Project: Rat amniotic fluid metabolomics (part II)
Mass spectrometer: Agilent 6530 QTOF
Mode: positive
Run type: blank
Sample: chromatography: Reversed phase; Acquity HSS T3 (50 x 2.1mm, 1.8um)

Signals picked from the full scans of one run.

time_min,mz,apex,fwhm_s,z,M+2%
23.16,497.360,3.9e3,3,-,-
23.16,810.527,3.6e3,4,-,-
23.17,435.381,2.8e4,3,1,-
23.17,613.428,2.7e4,3,1,-
23.17,382.228,2.4e4,4,1,40
23.17,601.478,1.7e4,16,1,-
23.17,369.232,1.5e4,3,1,-
23.17,639.456,1.4e4,3,1,-
23.17,329.243,1.1e4,3,1,-
23.17,929.720,9.6e3,3,1,29
23.17,427.251,8.3e3,4,-,-
23.17,856.566,7.8e3,3,1,-
23.17,501.387,7.3e3,7,-,-
23.17,836.543,6.8e3,4,-,-
23.17,603.491,6.7e3,14,-,-
23.17,557.450,6.3e3,5,1,-
23.17,834.547,5.8e3,5,-,-
23.17,408.255,5.7e3,5,-,-
23.17,444.260,5.1e3,3,-,-
23.17,862.559,5.1e3,4,-,-
23.17,864.573,4.7e3,3,-,-
23.17,691.464,4.6e3,4,-,-
23.17,162.117,4.4e3,4,-,-
23.17,842.552,3.8e3,2,1,-
23.17,877.713,3.6e3,7,-,-
23.18,575.465,1.6e4,6,1,-
23.18,571.434,1.5e4,5,1,-
23.18,629.471,1.1e4,4,-,-
23.18,587.424,8.4e3,6,-,-
23.18,380.226,5.2e3,3,-,-
23.19,421.324,8.9e3,3,-,-
23.19,586.416,7.0e3,5,-,-
23.19,414.757,4.2e3,3,-,-
23.19,549.435,4.0e3,3,-,-
23.20,790.562,1.6e4,4,1,-
23.20,564.439,1.0e4,4,1,-
23.21,621.210,4.7e3,4,-,-
23.21,623.220,3.6e3,4,-,-
23.21,793.541,7.1e3,3,2,-
23.21,705.518,6.3e3,3,-,-
23.21,705.006,6.1e3,4,1,-
23.21,345.280,5.7e3,2,-,-
23.21,306.098,4.1e3,6,-,-
23.21,192.118,3.7e3,2,-,-
23.22,315.135,2.4e4,4,1,-
23.22,342.124,1.4e4,4,2,-
23.22,631.279,1.4e4,4,-,-
23.22,913.415,1.3e4,3,-,-
23.22,614.774,1.3e4,4,1,-
23.22,285.124,1.2e4,4,-,-
23.22,283.109,1.1e4,4,-,-
23.22,635.250,9.3e3,4,1,-
23.22,641.210,7.1e3,4,1,-
23.22,881.390,6.3e3,3,1,-
23.22,329.150,6.2e3,4,-,-
23.22,311.107,5.9e3,3,-,-
23.22,599.262,5.6e3,3,1,-
23.22,697.884,5.4e3,3,2,-
23.22,683.244,4.8e3,4,1,-
23.22,391.191,4.8e3,4,-,-
23.22,899.401,4.7e3,4,-,-
23.22,677.322,4.4e3,4,-,-
23.22,397.756,4.4e3,3,2,-
23.22,639.172,3.9e3,4,-,-
23.22,697.289,3.6e3,4,-,-
23.23,721.311,2.8e4,4,1,12
23.23,607.254,2.6e4,5,1,-
23.23,659.274,1.7e4,4,1,-
23.23,413.170,1.5e4,4,1,-
23.23,575.446,1.5e4,2,-,-
23.23,321.122,1.1e4,5,1,-
23.23,575.927,9.3e3,3,-,-
23.23,494.230,7.1e3,4,1,-
23.23,369.141,7.0e3,3,-,-
23.23,337.103,5.8e3,3,-,-
23.23,492.215,5.4e3,5,1,-
23.23,351.132,5.3e3,5,-,-
23.23,284.115,5.2e3,4,-,-
23.23,940.557,5.0e3,3,-,-
23.23,675.304,4.9e3,4,-,-
23.23,637.165,4.4e3,4,-,-
23.23,653.260,4.3e3,4,-,-
23.24,422.296,2.7e4,3,-,-
23.24,324.327,1.6e4,2,1,-
23.24,209.162,1.3e4,3,2,-
23.24,357.316,7.5e3,2,2,-
23.24,643.438,5.1e3,2,-,-
23.24,697.658,4.7e3,3,1,-
23.24,735.299,4.7e3,5,1,-
23.24,576.462,4.6e3,5,-,-
23.24,683.643,4.5e3,3,-,-
23.24,396.257,4.4e3,5,-,-
23.24,554.251,3.9e3,4,-,-
23.25,349.243,1.4e4,4,1,19
23.25,346.307,1.1e4,3,1,-
23.25,394.262,9.6e3,4,-,-
23.25,369.374,4.8e3,2,-,-
23.25,440.266,4.7e3,2,-,-
23.25,383.399,3.6e3,3,-,-
23.25,588.429,3.5e3,13,-,-
23.26,780.553,1.5e4,10,1,-
23.26,343.235,1.4e4,3,2,-
23.26,669.493,1.4e4,3,1,-
23.26,435.380,5.4e3,2,-,-
23.27,838.554,8.8e3,10,1,-
23.27,860.541,6.2e3,5,1,-
23.27,478.333,5.0e3,13,-,-
23.27,580.442,4.4e3,4,-,-
23.27,439.750,4.1e3,11,-,-
23.27,337.109,3.9e3,3,-,-
23.28,836.540,8.8e3,5,1,-
23.28,367.258,4.6e3,2,-,-
23.28,433.363,4.4e3,6,-,-
23.28,185.109,4.0e3,13,-,-
23.28,517.385,3.9e3,3,-,-
23.28,882.532,3.8e3,8,-,-
23.28,829.538,3.6e3,6,2,-
23.29,419.261,2.4e4,11,-,-
23.29,321.278,2.3e4,3,1,-
23.29,543.389,5.3e3,6,-,-
23.29,907.770,5.2e3,4,1,-
23.29,182.969,3.6e3,6,-,-
23.30,180.117,1.8e4,3,2,-
23.30,459.345,1.2e4,3,1,-
23.30,527.406,7.6e3,13,1,-
23.31,642.428,5.0e3,3,2,-
23.31,815.558,3.8e3,10,-,-
23.31,664.440,3.6e3,3,2,-
23.31,590.450,1.1e4,4,-,-
23.31,772.548,4.2e3,6,-,-
23.31,427.751,4.2e3,6,2,-
23.32,431.766,2.7e4,10,2,-
23.32,155.110,1.9e4,3,2,-
23.32,782.567,1.1e4,13,1,-
23.32,196.136,1.0e4,3,2,-
23.32,290.237,1.0e4,3,2,-
23.32,816.570,6.1e3,8,-,-
23.32,783.568,5.1e3,14,-,-
23.32,817.561,4.4e3,5,-,-
23.32,620.912,3.9e3,3,-,-
23.32,576.456,3.8e3,5,-,-
23.32,606.444,3.7e3,4,-,-
23.33,598.898,4.7e3,3,-,-
23.33,271.262,4.3e3,3,-,-
23.33,443.766,3.8e3,8,-,-
23.34,365.233,6.2e3,4,2,-
23.34,576.886,4.0e3,4,-,-
23.35,695.509,2.2e4,4,1,13
23.35,554.374,7.8e3,3,2,-
23.35,621.490,3.7e3,3,-,-
23.36,532.361,8.0e3,3,2,-
23.36,436.775,6.3e3,4,2,-
23.36,834.587,5.8e3,3,-,-
23.36,577.473,5.1e3,3,-,-
23.36,856.576,1.9e4,3,1,24
23.36,573.448,1.3e4,14,1,-
23.36,719.564,7.0e3,3,-,-
23.36,510.347,6.6e3,3,2,-
23.36,379.265,6.2e3,2,2,-
23.36,794.532,4.7e3,4,1,-
23.37,836.550,8.4e3,5,-,-
23.37,603.482,7.5e3,5,1,-
23.37,870.562,7.4e3,5,1,-
23.37,741.549,4.7e3,3,1,-
23.37,810.561,4.6e3,5,1,-
23.38,127.980,4.9e3,6,-,-
23.38,654.473,4.9e3,15,-,-
23.38,466.320,4.7e3,3,-,-
23.39,804.552,1.1e4,9,1,-
23.39,188.978,5.6e3,40,-,-
23.39,865.602,4.0e3,3,1,-
23.40,571.404,1.5e4,3,1,-
23.40,579.465,6.6e3,9,-,-
23.40,410.760,4.4e3,11,2,-
23.40,428.750,4.2e3,6,1,-
23.41,441.299,1.0e4,10,1,-
23.41,427.747,6.0e3,2,2,-
23.41,503.382,4.8e3,2,-,-
23.41,683.507,8.0e3,3,1,-
23.42,168.117,2.6e4,4,2,-
23.42,661.528,2.1e4,3,1,-
23.42,188.631,2.1e4,4,2,-
23.42,297.278,1.9e4,3,-,-
23.42,350.242,1.3e4,3,2,-
23.42,316.252,5.4e3,2,-,-
23.42,501.363,5.1e3,4,-,-
23.42,553.425,5.1e3,10,1,-
23.42,611.412,4.5e3,3,-,-
23.43,691.536,4.2e3,3,-,-
23.43,279.232,4.2e3,17,-,-
23.43,365.250,3.9e3,5,-,-
23.43,587.390,3.9e3,8,1,-
23.44,882.589,2.3e4,4,1,19
23.44,449.779,7.4e3,4,2,-
23.44,457.365,7.4e3,5,1,30
23.44,860.599,5.9e3,4,1,-
23.45,600.467,1.3e4,13,-,-
23.45,629.463,1.3e4,4,1,-
23.45,279.230,4.1e3,5,-,-
23.46,615.435,1.6e4,10,1,-
